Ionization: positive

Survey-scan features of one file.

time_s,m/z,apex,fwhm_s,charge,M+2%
47,634.658,3.8e2,2,-,-
47,208.887,3.3e2,3,-,-
47,550.695,2.8e2,2,-,-
48,542.736,6.2e2,3,-,-
48,458.773,5.2e2,3,-,-
48,544.733,3.2e2,3,-,-
48,460.773,2.3e2,3,-,-
48,292.936,1.2e3,2,-,-
48,210.973,5.9e2,3,-,-
48,546.907,2.4e2,3,-,-
49,392.997,1.9e3,2,-,-
49,380.981,6.8e2,2,-,-
49,394.998,5.2e2,2,-,-
49,224.988,2.8e2,2,-,-
50,185.032,1.5e3,4,-,-
50,104.099,1.1e3,15,-,-
50,104.350,7.0e2,3,-,-
50,104.404,6.8e2,3,-,-
50,175.119,5.9e2,6,-,-
50,105.112,4.5e2,5,-,-
50,222.031,3.8e2,5,-,-
50,296.066,3.8e2,2,-,-
50,167.024,2.2e2,3,-,-
50,381.079,9.3e2,5,-,-
50,104.758,5.2e2,2,-,-
50,104.842,4.9e2,2,-,-
50,105.051,4.4e2,2,-,-
50,104.550,3.3e2,2,-,-
50,104.633,3.0e2,2,-,-
50,104.978,2.6e2,2,-,-
51,171.019,3.0e2,5,-,-
51,148.061,6.6e2,12,-,-
51,252.974,4.5e2,4,-,-
51,214.060,2.3e2,3,-,-
52,130.041,1.1e3,4,-,-
52,215.019,3.6e2,4,-,-
52,131.058,2.3e2,6,-,-
54,304.151,2.6e2,6,-,-
54,302.029,2.3e2,2,-,-
54,147.073,1.3e3,8,-,-
54,263.015,9.1e2,5,-,-
54,133.061,6.0e2,8,-,-
54,383.079,5.5e2,3,-,-
54,499.955,3.8e2,2,-,-
54,184.075,2.4e2,8,-,-
54,134.049,2.2e2,10,-,-
55,513.969,1.9e3,3,-,-
55,515.970,6.4e2,3,-,-
55,645.170,4.1e2,8,1,-
55,475.177,4.0e2,5,-,-
55,622.087,3.9e2,3,1,-
55,988.985,3.2e2,4,-,-
55,476.171,2.6e2,6,1,-
55,489.194,2.5e2,3,-,-
55,476.012,1.6e3,7,1,27
55,490.165,6.1e2,8,-,-
55,935.040,3.2e2,7,1,70
55,753.284,2.2e2,7,-,-
56,584.129,1.6e3,6,-,-
56,570.117,1.2e3,7,-,-
56,504.172,9.5e2,6,-,-
56,571.110,5.6e2,7,1,21
56,586.124,5.4e2,6,-,-
56,833.115,2.4e2,7,-,-
56,951.035,2.3e2,4,1,-
56,396.053,1.9e3,8,1,29
56,783.105,4.8e2,3,1,37
56,244.093,3.2e2,10,-,-
56,1050.213,2.8e2,5,1,48
56,614.135,2.7e2,6,-,-
56,913.073,2.4e2,6,1,53
56,613.168,2.3e2,7,-,-
57,308.089,1.5e3,8,1,11
57,745.146,7.2e2,5,1,34
57,555.134,5.1e2,6,-,-
57,277.033,4.6e2,3,-,-
57,118.087,4.4e2,4,-,-
57,665.181,2.4e2,6,1,-
58,344.086,2.6e2,7,1,-
58,681.150,2.6e2,6,-,-
59,358.096,2.8e3,6,1,17
59,196.043,1.8e3,6,1,17
59,585.118,1.4e3,7,-,-
59,568.181,1.2e3,7,1,-
59,553.122,1.2e3,6,-,-
59,116.064,9.3e2,10,-,-
59,473.165,5.0e2,5,1,-
59,505.165,4.6e2,7,-,-
59,802.151,3.9e2,7,1,50
59,612.174,3.8e2,7,-,-
59,554.139,3.7e2,5,-,-
59,146.065,3.3e2,10,-,-
59,557.120,3.3e2,6,-,-
59,438.056,3.1e2,5,1,-
59,587.118,2.9e2,7,-,-
59,754.274,2.4e2,7,1,-
59,913.066,2.3e2,6,-,-
60,931.036,2.3e2,7,1,67
61,968.992,4.3e2,9,1,76
61,834.103,2.5e2,9,-,-
61,836.102,7.2e2,9,1,60
63,493.980,3.9e2,11,-,-
70,324.972,6.8e2,5,1,47
71,396.993,4.7e2,8,1,44
71,231.976,2.7e2,9,-,-
77,143.960,3.2e2,21,-,-
78,718.037,6.5e2,3,1,57
78,479.962,5.0e2,3,1,60
78,704.023,3.9e2,3,1,51
78,344.085,3.5e2,3,-,-
78,477.963,2.2e2,3,-,-
79,118.085,6.3e2,4,1,-
79,182.031,3.6e2,3,-,-
79,356.157,3.2e2,3,-,-
84,454.999,2.8e2,11,-,-
84,150.059,3.1e2,8,1,-
87,308.080,2.7e3,10,-,-
87,309.094,8.9e2,9,-,-
87,310.088,5.1e2,10,-,-
87,179.049,4.1e2,9,1,-
89,289.982,2.4e2,10,-,-
89,745.148,4.4e2,8,1,30
89,664.122,2.8e2,5,-,-
90,440.982,8.4e2,6,-,-
90,442.980,3.6e2,6,-,-
90,393.988,2.3e2,8,-,-
90,437.978,2.2e2,8,-,-
90,690.005,2.7e2,3,-,-
91,686.009,1.5e3,6,1,58
91,129.020,3.0e2,6,-,-
91,683.002,5.0e2,6,1,30
91,443.996,2.7e2,8,-,-
92,438.058,2.9e2,7,-,-
92,325.079,2.4e2,6,1,12
93,358.094,2.7e3,7,1,18
93,795.157,8.5e2,5,1,36
93,198.042,5.0e2,6,1,-
93,851.077,4.8e2,7,1,63
93,132.048,3.2e2,6,1,10
93,875.117,2.7e2,5,1,35
93,128.054,2.4e2,6,-,-
93,196.039,2.3e3,6,-,-
93,931.034,1.3e3,7,1,71
93,197.048,4.8e2,6,-,-
93,146.063,4.6e2,10,-,-
93,396.056,4.6e2,8,1,19
93,935.032,3.0e2,7,1,31
94,928.029,4.3e2,7,1,49
94,130.039,2.9e2,3,-,-
96,497.972,2.3e2,10,1,-
96,493.976,1.5e3,11,1,60
96,491.979,4.5e2,11,1,-
96,414.021,2.9e2,9,-,-
97,732.054,3.8e2,6,1,-
97,734.041,2.6e2,4,-,-
97,968.992,2.9e2,3,1,84
98,411.011,3.5e2,12,-,-
100,277.033,2.7e2,8,1,-
100,213.965,4.9e2,9,1,-
101,254.991,4.8e2,9,1,-
102,256.978,3.5e2,7,-,-
102,215.960,2.2e2,7,-,-
103,143.960,3.3e2,11,-,-
103,502.119,2.2e2,4,-,-
107,332.134,8.7e2,3,1,-
108,413.032,3.4e2,3,-,-
109,292.981,3.9e2,8,1,45
109,101.023,4.4e2,8,-,-
109,289.973,3.4e2,6,-,-
110,215.978,8.9e2,8,-,-
110,613.163,1.7e3,3,1,16
111,484.119,6.4e2,3,1,18
111,307.583,6.0e2,3,-,-
111,308.085,5.7e2,4,1,-
111,171.991,5.5e2,7,1,43
111,217.973,4.7e2,8,-,-
111,182.081,3.5e2,6,-,-
111,355.075,2.7e2,3,-,-
111,407.999,5.2e2,5,-,-
116,268.105,2.5e2,3,1,-
116,121.063,6.4e2,8,-,-
117,138.092,2.3e2,7,-,-
117,507.994,7.5e2,3,1,54
117,372.116,3.1e2,3,1,-
117,210.063,3.0e2,3,1,-
118,160.080,2.7e2,4,1,-
119,132.098,8.2e2,10,-,-
127,180.089,3.1e2,4,1,-
127,342.142,2.6e2,4,-,-
128,145.957,2.6e2,14,1,44
130,338.931,7.1e2,4,-,-
130,243.934,5.5e2,5,1,68
130,384.937,4.8e2,4,1,51
130,340.928,3.8e2,4,-,-
130,112.016,3.4e2,6,-,-
130,381.930,2.5e2,5,-,-
130,142.002,1.1e3,5,-,-
135,538.128,2.7e3,4,1,17
136,286.141,2.3e2,6,-,-
138,439.064,2.8e2,5,-,-
